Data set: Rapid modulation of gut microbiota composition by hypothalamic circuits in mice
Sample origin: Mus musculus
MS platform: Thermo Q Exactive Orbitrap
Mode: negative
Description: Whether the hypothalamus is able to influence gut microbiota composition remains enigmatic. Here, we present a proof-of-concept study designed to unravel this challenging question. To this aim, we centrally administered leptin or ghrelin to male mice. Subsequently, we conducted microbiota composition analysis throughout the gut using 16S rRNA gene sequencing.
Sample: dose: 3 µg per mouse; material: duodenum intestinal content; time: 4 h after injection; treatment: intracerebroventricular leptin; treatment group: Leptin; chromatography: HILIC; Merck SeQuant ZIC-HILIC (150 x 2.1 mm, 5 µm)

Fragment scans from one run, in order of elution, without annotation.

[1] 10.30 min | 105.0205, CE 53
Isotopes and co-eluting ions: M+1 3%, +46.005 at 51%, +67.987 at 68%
59.0138 (100), 105.0204 (83), 75.0095 (38), 72.9936 (20)

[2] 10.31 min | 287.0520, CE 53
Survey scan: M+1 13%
111.0216 (100), 91.9923 (46), 230.8488 (42), 118.9053 (27)

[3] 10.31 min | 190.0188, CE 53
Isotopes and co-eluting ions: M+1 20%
103.4181 (100), 55.4241 (100), 174.4207 (94), 97.7950 (93), 63.0696 (79), 54.7688 (78)

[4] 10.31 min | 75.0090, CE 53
75.0091 (100), 65.6954 (17), 50.8587 (14)

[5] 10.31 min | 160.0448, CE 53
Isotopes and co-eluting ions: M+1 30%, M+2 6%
61.9883 (100), 79.5161 (90), 141.9742 (88), 115.4501 (86), 75.3849 (86), 61.8234 (83), 110.5515 (83), 115.5197 (82), 63.2107 (80), 52.2274 (76)

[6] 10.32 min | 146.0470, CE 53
74.0251 (100), 138.4852 (84), 51.8237 (77), 118.8670 (75), 68.2376 (73), 53.9265 (67)

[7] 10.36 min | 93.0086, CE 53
78.0367 (100), 52.9585 (76), 50.2792 (72), 59.8324 (72)

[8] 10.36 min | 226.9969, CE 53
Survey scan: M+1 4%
91.9896 (100), 91.9942 (85), 212.7741 (81), 120.8324 (75), 70.9839 (65)

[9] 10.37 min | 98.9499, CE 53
98.9501 (100), 82.9546 (28), 91.9894 (9), 64.5111 (4)

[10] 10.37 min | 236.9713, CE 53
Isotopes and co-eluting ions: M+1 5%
91.9888 (100), 182.2244 (98), 170.1730 (89), 168.9504 (86), 91.9938 (81)

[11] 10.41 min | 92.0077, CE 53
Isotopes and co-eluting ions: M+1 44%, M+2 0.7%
82.0622 (100), 63.3780 (78), 56.8573 (76), 53.7400 (73), 52.1491 (71)

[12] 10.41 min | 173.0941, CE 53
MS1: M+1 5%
173.0945 (100), 154.9487 (85), 116.0731 (77), 129.1049 (77), 91.9905 (53), 73.0412 (43), 71.0142 (38), 156.1971 (32), 52.9215 (30)

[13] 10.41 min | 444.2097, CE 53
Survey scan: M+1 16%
444.2113 (100), 128.0370 (94), 88.0411 (50), 126.8556 (49), 439.4357 (48), 56.9372 (43), 133.9497 (43), 199.0731 (41), 84.0810 (40), 51.0275 (34)

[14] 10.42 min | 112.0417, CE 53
91.9909 (100), 108.3478 (39), 94.6929 (38), 60.0136 (35), 52.2272 (33), 50.1536 (33)

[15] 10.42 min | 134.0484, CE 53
116.0087 (100), 134.0488 (98), 72.0174 (93), 91.9888 (42), 107.0378 (42), 73.9967 (37), 81.0575 (31)

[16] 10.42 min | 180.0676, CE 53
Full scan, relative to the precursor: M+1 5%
108.1365 (100), 91.6258 (100), 65.5190 (91), 52.7610 (89), 146.9342 (88), 64.2534 (81), 66.2845 (81), 50.8505 (75)

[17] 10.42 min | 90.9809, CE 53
69.3468 (100), 71.3720 (91), 74.3953 (88), 53.9317 (85)

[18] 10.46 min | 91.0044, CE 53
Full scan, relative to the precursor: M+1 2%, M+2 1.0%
57.8434 (100)

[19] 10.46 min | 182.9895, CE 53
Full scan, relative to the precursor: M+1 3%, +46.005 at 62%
68.9958 (100), 112.9871 (25)

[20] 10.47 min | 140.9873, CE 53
91.9909 (100), 72.1409 (55), 110.8963 (53), 56.5100 (51), 59.6072 (47), 63.3484 (47)

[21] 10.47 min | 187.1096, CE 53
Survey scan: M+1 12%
91.9937 (100), 91.9884 (97), 118.5246 (96), 67.7512 (93), 161.0299 (89), 183.4071 (84), 102.2560 (83), 132.2138 (81), 106.4799 (78), 104.6108 (76)

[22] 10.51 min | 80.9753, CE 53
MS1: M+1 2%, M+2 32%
69.4966 (100), 54.8254 (94), 62.7473 (83), 50.9811 (83)

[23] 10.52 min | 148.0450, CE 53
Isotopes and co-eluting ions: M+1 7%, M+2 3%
98.7522 (100), 92.6188 (96), 91.9891 (96), 53.0937 (85), 76.0091 (85), 57.4259 (80), 50.1317 (74), 51.1928 (71)

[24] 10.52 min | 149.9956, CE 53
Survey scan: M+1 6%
149.9955 (100), 133.1606 (92), 107.6930 (86), 62.5066 (79), 67.4582 (79), 75.5727 (74), 73.5747 (69)

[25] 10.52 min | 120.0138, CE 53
91.9895 (100), 91.9946 (85), 65.5411 (63), 81.2923 (59), 51.6211 (55), 54.4625 (51), 76.7003 (51)

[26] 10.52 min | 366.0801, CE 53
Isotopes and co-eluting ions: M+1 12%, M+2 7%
91.9908 (100), 233.1664 (93), 225.9130 (90), 78.0234 (69)

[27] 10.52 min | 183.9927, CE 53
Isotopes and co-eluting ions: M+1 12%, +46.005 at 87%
68.9958 (100), 69.9992 (57), 91.9909 (43), 113.9400 (21), 70.9398 (18)

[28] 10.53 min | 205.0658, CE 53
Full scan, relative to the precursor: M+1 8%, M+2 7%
91.9919 (100), 86.6940 (58), 174.8131 (57), 89.9023 (51), 57.4422 (50), 118.7309 (49), 68.5457 (46), 56.2312 (39)

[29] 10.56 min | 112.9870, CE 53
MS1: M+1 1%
68.9959 (100), 112.9869 (2), 91.9919 (2), 55.9714 (1)

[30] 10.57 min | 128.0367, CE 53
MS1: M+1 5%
128.0367 (100), 91.9926 (5), 82.0304 (4), 51.9847 (4)
